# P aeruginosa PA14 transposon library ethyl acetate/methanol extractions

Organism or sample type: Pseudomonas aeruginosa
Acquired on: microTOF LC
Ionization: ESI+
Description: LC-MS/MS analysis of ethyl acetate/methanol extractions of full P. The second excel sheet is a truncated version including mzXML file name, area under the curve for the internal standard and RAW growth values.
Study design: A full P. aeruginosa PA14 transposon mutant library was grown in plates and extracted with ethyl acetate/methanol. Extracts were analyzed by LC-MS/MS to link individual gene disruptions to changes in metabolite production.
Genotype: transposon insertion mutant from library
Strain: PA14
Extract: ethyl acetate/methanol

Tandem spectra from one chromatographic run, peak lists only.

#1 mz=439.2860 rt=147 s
70.0639 10
86.0953 8
98.0593 8
126.0546 6
183.1487 40
184.1511 5
211.1438 34
212.1460 5
229.1546 100
230.1589 11
326.2094 62
327.2119 14

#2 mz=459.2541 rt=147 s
70.0636 5
98.0591 4
126.0534 5
166.0869 4
169.1329 41
170.1340 4
197.1276 15
229.1588 6
263.1394 100
264.1407 20
348.1878 3
360.1920 69
361.1982 14
362.1989 3

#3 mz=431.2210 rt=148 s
70.0630 20
84.0812 11
102.0911 9
120.0759 20
132.0800 11
141.1030 28
144.0761 10
147.0755 12
169.0959 100
183.1533 12
195.1137 9
201.1216 14
203.1365 10
205.1766 9
214.0632 11
216.1199 26
217.1360 25
218.1364 14
219.1100 10
234.1054 10
244.1718 11
245.1237 17
246.1349 9
247.1259 9
259.1015 12
263.1404 29
279.3033 9
287.1447 9
289.1345 9
290.1227 10
316.1864 11
328.1223 10
338.1675 11
360.1786 10
371.1237 10
405.2112 10

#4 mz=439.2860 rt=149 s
70.0625 14
86.0937 7
98.0581 3
116.0694 5
126.0540 5
183.1489 55
184.1534 5
195.1106 4
211.1429 43
212.1460 4
229.1541 100
230.1579 12
326.2090 71
327.2069 14

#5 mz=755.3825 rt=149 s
86.0922 6
167.0814 5
175.0758 3
184.1055 15
195.0768 5
203.0711 8
211.1425 6
212.1031 71
213.1120 8
229.1551 100
230.1563 15
288.1485 3
298.1402 3
300.1171 3
309.1510 6
316.1514 10
325.1826 5
326.1717 8
343.1992 7
354.1658 4
377.2243 3
413.1985 9
439.2817 6
440.2483 70
441.2570 15
472.2378 4
482.2151 4
527.2501 7

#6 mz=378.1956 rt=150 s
70.0629 20
71.0681 9
115.0428 10
120.0808 17
125.0698 10
130.0441 9
153.0405 9
167.0818 27
167.1510 11
178.0466 10
181.1194 9
183.0849 10
184.1065 24
185.1042 9
189.0711 10
193.1066 10
203.0637 26
204.1006 9
211.1356 12
212.1033 54
213.0693 9
217.1330 9
221.1337 11
226.1572 9
229.1512 100
240.1416 10
255.0543 9
264.1454 11
283.0824 10
284.0838 11
300.1313 16
309.1447 27
316.1464 16
319.0980 31
329.0890 9
342.9104 10

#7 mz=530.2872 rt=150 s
98.0550 7
118.0776 6
127.0863 25
155.0786 31
156.0790 10
173.0868 6
211.1449 10
215.1055 8
217.1301 23
225.1231 6
229.1517 100
230.1573 13
235.0718 7
239.1200 6
242.0221 7
242.1571 6
245.1225 18
248.1088 9
252.1310 6
253.1340 7
259.0896 7
268.1673 8
286.1662 9
300.1529 7
301.1207 8
354.1074 7
358.1370 12
368.0845 6
376.2169 7
383.2305 11
403.6856 6
433.7583 6
438.1635 6
450.2270 6
508.8810 7
530.2816 11

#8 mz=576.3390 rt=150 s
98.0613 8
110.0685 26
116.0720 32
126.0483 11
132.0726 8
138.0653 13
178.1341 17
183.1469 44
206.1275 15
210.1180 8
211.1419 81
212.1541 17
215.1324 14
223.1553 100
223.2385 10
224.1567 17
225.1422 8
229.1547 37
230.1528 12
245.1358 9
251.1461 78
252.1512 35
275.2276 10
303.9416 7
313.1560 8
319.0940 11
324.2224 9
326.2076 55
327.2206 11
349.2013 7
371.1359 8
397.1594 12
439.2815 8
461.2800 14
513.2327 10
514.2822 8

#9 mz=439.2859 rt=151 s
70.0627 9
86.0937 15
98.0583 7
116.0677 6
126.0534 3
167.1472 6
183.1486 99
184.1522 10
195.1103 3
211.1442 100
212.1450 12
213.1272 4
229.1537 91
230.1578 11
324.2299 6
326.2091 82
327.2092 18

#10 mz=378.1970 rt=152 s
70.0615 45
86.0941 15
97.0729 7
117.0785 9
125.0727 11
130.0478 8
131.0784 8
149.0716 12
157.0606 44
166.0875 8
167.0804 90
175.0683 51
178.0444 10
179.0836 8
183.1489 12
184.1105 33
185.0994 9
195.0732 8
196.0643 9
201.1243 9
203.0686 30
211.1198 10
212.1024 69
213.0877 10
229.1525 100
239.1393 22
263.1373 23
264.1358 20
267.1289 11
288.1538 12
290.3400 8
300.1168 23
308.1656 16
309.1473 27
368.2070 9
371.2466 9

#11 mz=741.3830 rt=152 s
120.0801 6
155.0784 34
156.0863 7
183.1505 32
188.1465 7
211.1466 6
213.0897 6
217.1364 12
218.1323 8
230.1143 100
240.1676 13
244.1323 6
245.1282 12
252.1352 14
284.1363 7
285.1876 12
302.1498 14
337.2226 36
338.2253 10
358.2088 10
365.2176 28
366.2192 12
387.2462 6
399.2008 8
415.2196 9
434.2807 6
440.2626 6
484.2892 26
485.2995 11
497.2696 6
512.2816 64
513.2865 19
594.3220 14
595.3282 12
724.3616 8
741.3911 48

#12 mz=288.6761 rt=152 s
81.0407 5
83.0578 11
95.0587 6
110.0710 100
111.0715 18
116.0667 15
117.0686 9
122.0727 9
123.0866 19
127.0954 10
130.0659 9
143.0909 10
149.1156 6
151.1148 10
152.1430 7
155.8368 6
160.0584 7
161.1085 10
166.0569 6
178.1348 90
179.1263 14
183.1542 8
188.1208 13
192.1456 8
197.0775 11
204.0825 9
206.1250 14
208.1087 8
222.1492 7
223.1534 87
224.1642 10
225.0754 6
234.0537 10
234.1215 6
235.1456 7
251.1497 33

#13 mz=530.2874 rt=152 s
120.0824 5
127.0831 5
155.0823 28
201.0705 3
217.1311 12
229.1547 100
230.1547 7
247.1260 3
252.1266 3
256.1449 3
274.1528 7
277.1451 3
280.1136 3
286.1719 16
302.1532 8
303.1581 3
383.2284 10
384.2263 7
385.2347 4
443.2218 4

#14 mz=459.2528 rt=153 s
70.0643 12
98.0579 8
126.0552 5
166.0871 5
169.1341 43
170.1329 6
195.1120 12
197.1275 18
198.1260 7
251.1342 7
263.1372 100
264.1385 17
318.2108 5
360.1906 86
361.1939 15
362.1975 8
364.2195 17

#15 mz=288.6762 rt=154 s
70.0635 8
83.0557 4
84.0813 4
86.0942 9
93.0400 5
95.0577 8
110.0715 100
111.0732 6
116.0695 20
123.0537 3
130.0515 4
141.0969 4
151.1198 3
153.1039 4
178.1328 53
179.1333 21
186.0900 3
194.1124 3
209.1032 7
217.0582 3
221.1563 6
223.1566 50
224.1628 5
225.1572 3
234.0989 3
251.1506 9
282.1659 3

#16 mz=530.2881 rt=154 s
71.0682 6
84.0813 7
120.0810 14
127.0851 25
140.0725 6
155.0814 40
183.1498 10
190.1158 6
203.1004 8
211.1487 6
217.1308 24
218.1369 11
229.1547 100
230.1549 18
245.1290 8
257.1356 6
269.1471 9
274.1505 8
278.0800 9
284.1394 16
286.1762 24
298.1249 6
302.1488 6
323.1728 9
331.1973 7
337.2227 16
341.7080 7
342.2148 7
357.1491 6
369.2722 9
382.1832 8
383.2393 14
393.2221 7
394.2014 10
485.3066 8
513.2913 6

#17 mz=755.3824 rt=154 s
86.0920 9
116.0708 7
125.0771 7
212.1017 49
213.1087 11
217.1239 9
227.0979 8
229.1529 100
267.1317 8
270.1376 7
281.1603 6
297.1571 6
298.1359 6
309.1425 9
317.1623 7
333.1258 6
344.1632 8
354.1679 9
358.1496 6
372.3039 11
379.1239 6
381.1496 7
397.1303 6
398.1599 6
403.1485 8
413.2004 15
422.2470 13
423.2430 8
439.2867 25
440.2463 42
441.2570 31
496.1365 6
527.2296 7
573.2607 12
585.1956 7
625.2554 11

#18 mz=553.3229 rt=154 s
70.0627 13
84.0404 4
86.0920 4
116.0639 4
137.0712 3
141.1079 7
155.1137 5
156.1098 4
167.0854 9
175.1224 3
183.1498 6
185.1652 3
186.0785 3
195.1139 10
200.1408 6
203.1095 4
205.0216 4
211.1391 9
212.1030 8
217.1427 6
229.1541 57
230.1552 11
239.1355 4
263.1351 3
281.0962 4
286.0983 3
308.1709 4
326.2066 100
327.2062 17
338.2409 3
344.1784 5
348.1360 5
378.7268 4
379.1735 3
439.1917 4
464.2249 5

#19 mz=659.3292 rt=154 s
98.0615 5
128.0386 6
141.1016 18
169.0948 33
170.0979 10
176.1022 5
199.1112 23
207.0803 6
211.1467 7
217.1345 13
227.1052 43
229.1145 14
230.1155 5
245.1203 6
247.1330 8
259.0903 5
278.1194 5
284.1287 8
286.1846 5
287.1667 7
298.1668 7
299.1645 4
302.9982 6
316.1658 22
326.1915 6
344.1818 100
345.1874 24
346.1971 7
374.1757 7
382.1872 5
422.1291 5
439.2908 13
491.2473 11
543.2630 6
557.2429 5
657.2239 6

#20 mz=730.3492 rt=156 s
70.0621 4
129.1007 3
147.1118 8
167.0818 4
217.1333 31
226.1557 12
243.0762 4
244.1657 100
245.1641 13
340.1310 19
341.1370 4
391.2403 4
459.2052 5
460.2103 3
487.2012 4
488.2860 15
730.3590 42

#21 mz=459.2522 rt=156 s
70.0621 7
98.0634 4
110.0717 3
153.1354 3
169.1321 17
170.1334 3
195.1139 6
197.1279 20
198.1313 3
213.1226 3
263.1394 100
264.1425 12
360.1912 60
361.1937 11
362.1938 3
364.2219 5

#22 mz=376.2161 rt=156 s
70.0622 29
120.0786 60
129.9425 6
131.0639 9
147.1066 10
148.0513 7
153.0723 7
158.0649 7
164.1242 7
166.0817 9
167.1513 9
175.0718 13
181.0854 9
183.0722 9
183.1504 7
184.0999 8
185.1653 15
186.0597 10
188.0736 10
195.0839 8
203.0641 7
204.1100 9
217.1427 8
218.0924 8
223.1481 8
229.1573 100
230.1591 23
244.1530 10
245.1661 12
246.1135 8
250.1717 7
263.1394 17
265.1077 7
281.1253 10
369.0763 7
371.1938 7

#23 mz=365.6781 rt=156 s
70.0670 20
71.0682 6
84.0448 7
100.0790 5
102.0526 6
104.0520 6
109.0721 7
120.0813 13
129.0966 6
130.0806 19
146.0647 5
147.1136 8
148.0745 5
166.0817 5
167.0795 99
168.0798 6
172.0990 7
189.1328 6
210.1293 5
217.1313 44
218.1395 12
226.1506 18
227.1382 14
235.0331 6
237.1191 7
244.1644 100
245.1494 10
263.1008 6
267.0937 5
289.1576 6
296.1252 5
297.1462 6
321.1136 7
327.7611 9
328.1766 5
351.1395 7

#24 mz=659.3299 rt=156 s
120.0810 6
141.0977 16
143.1520 3
169.0968 31
184.0740 3
199.1099 14
200.1133 4
217.1350 17
227.1018 27
229.1161 11
230.1152 5
245.1249 6
247.1302 11
298.1547 4
316.1644 7
326.1797 7
327.2074 4
344.1816 100
345.1844 18
346.1764 6
413.2183 6
491.2540 15
492.2601 7
493.2570 4
542.2483 3
544.2738 3

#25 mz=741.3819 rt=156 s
120.0766 13
152.0803 8
155.0824 43
156.0837 9
183.1503 57
184.1468 17
217.1302 29
224.1681 9
230.1121 100
231.1119 25
240.1635 12
244.1293 16
245.1230 29
252.1341 17
257.1292 13
263.1394 13
268.1686 12
285.1996 14
302.1519 12
337.2255 51
343.1942 8
365.2180 43
366.2164 11
371.2108 22
399.1993 28
439.2857 8
461.2726 9
484.2903 49
485.2914 14
497.2831 15
499.7209 8
501.8748 8
512.2856 100
513.2946 36
594.3346 18
724.3517 8

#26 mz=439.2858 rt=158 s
70.0629 10
86.0943 7
116.0701 16
183.1491 100
184.1518 8
211.1439 91
212.1463 11
229.1541 23
324.2296 7
326.2059 14

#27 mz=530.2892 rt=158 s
70.0637 8
120.0834 5
127.0861 20
155.0800 38
156.0807 5
183.1447 4
201.1224 5
217.1308 23
227.1074 4
229.1539 100
230.1598 16
240.1684 5
245.1240 12
252.1330 7
253.1343 3
269.1653 4
270.1336 4
274.1609 3
284.1345 6
285.1375 8
286.1784 22
287.1744 6
302.1520 12
337.2188 7
383.2278 23
384.2288 5
393.2167 5
399.1937 6
418.2163 3
443.2220 3

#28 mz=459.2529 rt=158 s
70.0626 14
72.0766 4
88.0308 3
98.0614 4
101.0633 3
104.0454 3
120.0774 3
168.0672 4
169.1319 31
170.1352 4
195.1139 10
197.1258 24
208.0758 3
213.1225 3
215.1373 7
243.1144 5
247.1361 4
250.0607 4
252.1515 4
260.1596 3
263.1397 100
264.1428 21
265.1491 4
308.1346 5
314.1950 4
317.1622 5
319.2088 4
353.6642 4
358.2460 3
360.1908 77
361.1930 5
364.2351 6
432.2069 4
436.2581 3

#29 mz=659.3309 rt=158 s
120.0792 6
141.1020 15
169.0972 27
170.1010 4
199.1064 16
217.1344 6
227.1035 28
228.1060 6
229.1172 12
245.1236 9
247.1298 7
298.1536 7
316.1661 15
326.1714 5
344.1816 100
345.1850 20
346.1837 4
374.1673 3
491.2464 9
588.3051 3
659.3378 6

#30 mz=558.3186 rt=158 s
70.0646 4
171.1443 5
195.1129 7
199.1420 4
229.1526 4
263.1401 88
264.1453 13
265.1499 3
327.2102 4
360.1923 100
361.1974 17
